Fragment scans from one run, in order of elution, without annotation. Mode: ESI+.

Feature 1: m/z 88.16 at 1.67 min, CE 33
strong (>30%): 87.85
weak (<5%): 71.01

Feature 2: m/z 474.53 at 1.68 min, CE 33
strong (>30%): 262.21
medium (5-30%): 147.14 213.11 226.07 244.12 245.08 263.18 328.22 375.35 439.44 456.38
weak (<5%): 209.13

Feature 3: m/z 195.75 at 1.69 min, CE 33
strong (>30%): 163.82
medium (5-30%): 162.91 177.09 178.06 179.08
weak (<5%): 181.98

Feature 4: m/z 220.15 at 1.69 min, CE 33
strong (>30%): 129.84
medium (5-30%): 87.93 201.86
weak (<5%): 111.91 203.07

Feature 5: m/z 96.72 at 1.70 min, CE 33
strong (>30%): 96.97
weak (<5%): 68.83

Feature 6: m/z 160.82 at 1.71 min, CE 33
strong (>30%): 144.00
medium (5-30%): 87.88 103.96 105.93 106.99 130.01 132.08 133.14 141.98 142.89 161.06
weak (<5%): 128.95

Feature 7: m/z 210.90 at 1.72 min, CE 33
strong (>30%): 192.90
medium (5-30%): 174.92 177.93 193.85

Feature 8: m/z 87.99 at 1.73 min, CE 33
strong (>30%): 87.87
weak (<5%): 71.00

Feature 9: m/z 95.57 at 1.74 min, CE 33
strong (>30%): 94.92 96.07

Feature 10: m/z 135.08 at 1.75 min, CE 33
strong (>30%): 88.89
medium (5-30%): 135.20

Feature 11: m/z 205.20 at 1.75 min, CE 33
strong (>30%): 169.93 186.04 187.07
medium (5-30%): 169.24 187.96

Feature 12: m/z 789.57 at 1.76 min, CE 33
strong (>30%): 627.49 706.53 707.68 732.57 733.60 746.65
medium (5-30%): 285.32 391.31 447.49 628.53 747.66 758.18 771.72

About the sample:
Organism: Nicotiana tabacum
Strain: White Burley
Method: LC-MS positive ion mode, Thermo LTQ
Material: leaf
Data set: M-CMV infected Nicotiana tabacum
Accession: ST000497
